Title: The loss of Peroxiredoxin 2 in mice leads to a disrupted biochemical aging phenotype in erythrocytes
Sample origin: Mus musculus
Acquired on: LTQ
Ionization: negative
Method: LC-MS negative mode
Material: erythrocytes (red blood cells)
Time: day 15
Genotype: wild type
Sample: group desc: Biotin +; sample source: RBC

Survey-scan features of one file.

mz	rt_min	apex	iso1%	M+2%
344.0	3.13	9.7e2	-	-
485.9	3.14	9.4e3	-	-
289.7	3.14	5.9e3	25	-
325.8	3.14	5.2e3	30	-
511.0	3.14	5.0e3	23	-
484.1	3.14	3.4e3	-	-
279.3	3.14	2.4e3	-	-
314.4	3.14	1.6e3	-	-
773.7	3.14	1.6e3	-	-
301.1	3.14	1.5e3	-	-
327.8	3.14	4.8e3	-	-
316.8	3.14	3.1e3	-	-
775.6	3.14	2.2e3	-	-
328.8	3.14	2.1e3	-	-
302.1	3.14	1.9e3	-	-
330.2	3.14	1.6e3	-	-
460.2	3.14	9.9e2	-	-
300.1	3.14	9.7e2	-	-
411.6	3.15	1.5e3	-	-
647.4	3.16	2.4e3	42	14
409.6	3.16	1.9e3	-	-
493.9	3.16	1.7e3	-	-
250.3	3.16	9.8e2	-	-
286.5	3.17	1.6e3	-	-
204.3	3.17	1.1e3	-	-
411.2	3.17	9.8e2	-	-
385.1	3.17	3.1e3	21	-
278.5	3.17	1.0e3	-	-
268.1	3.18	1.4e3	-	-
192.2	3.18	1.2e3	-	-
266.3	3.19	1.1e3	-	-
459.3	3.19	1.0e3	-	-
518.5	3.22	1.1e3	-	-
500.2	3.22	9.9e2	-	-
211.1	3.23	2.8e3	-	-
196.1	3.24	1.7e3	-	-
156.2	3.24	1.1e3	-	-
373.0	3.24	1.0e3	-	-
691.2	3.24	2.3e3	56	-
464.5	3.24	1.2e3	-	-
264.4	3.25	1.7e3	-	-
385.1	3.25	1.3e3	-	-
502.5	3.25	9.3e2	-	-
266.9	3.26	1.4e3	-	-
222.3	3.26	1.1e3	-	-
392.7	3.27	1.0e3	-	-
478.3	3.27	9.6e2	-	-
197.0	3.27	5.5e3	-	-
350.1	3.27	1.2e3	-	-
285.3	3.27	1.1e3	-	-
505.8	3.27	1.0e3	-	-
501.6	3.27	1.0e3	-	-
194.2	3.28	2.6e3	-	-
202.3	3.28	2.5e3	-	-
260.7	3.28	1.1e3	-	-
440.5	3.29	1.7e3	-	-
524.1	3.29	1.0e3	-	-
286.9	3.30	1.4e3	-	-
240.1	3.30	3.8e3	-	-
111.2	3.30	2.7e3	-	-
492.2	3.30	1.0e3	-	-
350.5	3.31	1.4e3	-	-
325.4	3.31	1.2e3	-	-
440.3	3.32	1.8e3	-	-
265.0	3.32	1.2e3	-	-
434.3	3.32	1.1e3	-	-
436.8	3.32	1.1e3	-	-
417.8	3.32	9.8e2	-	-
316.6	3.33	1.7e3	-	-
360.5	3.33	1.1e3	-	-
245.0	3.34	5.0e3	-	-
120.3	3.34	2.8e3	-	-
456.6	3.34	9.6e2	-	-
329.4	3.35	1.7e3	-	-
434.7	3.35	1.3e3	-	-
209.1	3.36	2.2e3	-	-
518.2	3.36	1.8e3	-	-
266.4	3.36	1.2e3	-	-
208.1	3.37	6.1e3	-	-
330.8	3.37	3.8e3	-	-
224.2	3.37	2.1e3	-	-
332.5	3.37	1.1e3	-	-
512.1	3.37	9.9e2	-	-
350.1	3.38	1.4e3	-	-
335.8	3.38	1.0e3	-	-
313.8	3.38	1.0e3	-	-
142.2	3.39	3.8e3	-	-
505.4	3.39	1.2e3	-	-
267.2	3.39	1.1e3	-	-
386.8	3.39	1.1e3	-	-
572.4	3.39	1.1e3	-	-
233.1	3.40	1.8e3	-	-
246.9	3.40	1.3e3	-	-
408.0	3.40	1.0e3	-	-
208.1	3.41	6.9e3	-	-
144.4	3.41	4.6e3	-	-
313.2	3.41	4.2e3	30	-
302.8	3.41	9.6e2	-	-
288.8	3.42	1.2e3	-	-
460.2	3.43	2.4e3	22	-
404.5	3.43	1.0e3	-	-
417.2	3.43	1.2e3	-	-
492.5	3.43	1.0e3	-	-
418.7	3.44	1.3e3	-	-
432.2	3.45	7.8e3	29	21
224.1	3.45	1.8e3	-	-
246.9	3.45	1.3e3	-	-
344.9	3.45	1.0e3	-	-
454.3	3.46	1.0e3	-	-
506.3	3.46	1.0e3	-	-
430.8	3.46	1.0e3	-	-
240.2	3.47	1.5e3	-	-
550.9	3.47	1.2e3	-	-
378.9	3.47	1.0e3	-	-
477.8	3.47	9.4e2	-	-
431.2	3.48	1.0e3	-	-
543.8	3.48	9.7e2	-	-
136.2	3.49	4.9e3	-	-
154.2	3.49	2.0e3	-	-
192.1	3.49	1.4e3	-	-
164.1	3.50	1.3e4	-	-
418.3	3.50	1.9e3	-	-
395.8	3.50	1.0e3	-	-
308.6	3.50	1.0e3	-	-
149.1	3.50	9.6e3	-	-
514.4	3.50	1.2e3	-	-
120.4	3.51	3.3e3	-	-
291.2	3.51	1.4e3	-	-
448.8	3.51	1.2e3	-	-
251.8	3.51	1.1e3	-	-
464.0	3.51	9.4e2	-	-
440.6	3.52	2.1e3	-	-
439.7	3.52	1.0e3	-	-
412.8	3.52	9.6e2	-	-
603.9	3.52	9.5e2	-	-
144.3	3.53	8.9e3	-	-
315.2	3.53	1.2e3	-	-
434.6	3.53	1.2e3	-	-
305.7	3.53	1.1e3	-	-
441.5	3.53	9.9e2	-	-
484.2	3.53	9.7e2	-	-
328.5	3.53	2.0e3	-	-
372.7	3.53	1.7e3	-	-
313.1	3.54	3.9e3	24	-
373.6	3.55	1.4e3	-	-
519.3	3.55	9.4e2	-	-
253.1	3.56	2.0e3	-	-
518.2	3.56	1.6e3	-	-
429.8	3.56	9.3e2	-	-
202.3	3.56	2.3e3	-	-
246.2	3.56	1.9e3	-	-
324.9	3.56	1.1e3	-	-
477.9	3.56	1.1e3	-	-
437.6	3.56	1.1e3	-	-
442.4	3.56	1.1e3	-	-
332.6	3.56	9.8e2	-	-
333.6	3.57	2.5e3	-	-
434.1	3.57	1.7e3	-	-
503.9	3.57	1.7e3	-	-
478.8	3.57	1.2e3	-	-
396.5	3.58	1.4e3	-	-
476.7	3.58	9.7e2	-	-
302.5	3.58	9.5e2	-	-
274.4	3.58	9.3e2	-	-
272.9	3.59	1.7e3	-	-
246.9	3.59	1.4e3	-	-
331.4	3.59	1.1e3	-	-
301.0	3.59	1.0e3	-	-
194.3	3.60	1.5e3	-	-
437.0	3.60	1.3e3	-	-
455.8	3.60	1.3e3	-	-
156.2	3.60	1.1e3	-	-
450.0	3.60	1.0e3	-	-
516.3	3.60	9.8e2	-	-
440.0	3.61	1.7e3	-	-
456.4	3.61	1.7e3	-	-
373.8	3.61	1.0e3	-	-
417.9	3.62	1.8e3	-	-
514.2	3.62	1.7e3	46	-
491.0	3.62	1.6e3	-	-
298.7	3.62	1.0e3	-	-
518.9	3.62	9.4e2	-	-
469.2	3.63	8.5e3	23	9
513.0	3.63	3.1e3	-	-
540.2	3.63	1.5e3	-	-
416.9	3.63	1.3e3	-	-
280.5	3.63	1.3e3	-	-
487.4	3.63	9.8e2	-	-
496.3	3.63	9.5e2	-	-
468.7	3.63	1.3e3	-	-
194.0	3.63	1.1e3	-	-
398.5	3.63	1.1e3	-	-
423.6	3.63	9.4e2	-	-
476.1	3.64	1.3e3	-	-
508.6	3.64	1.2e3	-	-
310.3	3.64	1.0e3	-	-
403.7	3.64	9.3e2	-	-
221.1	3.65	4.7e3	25	-
224.1	3.65	1.7e3	-	-
344.8	3.65	1.4e3	-	-
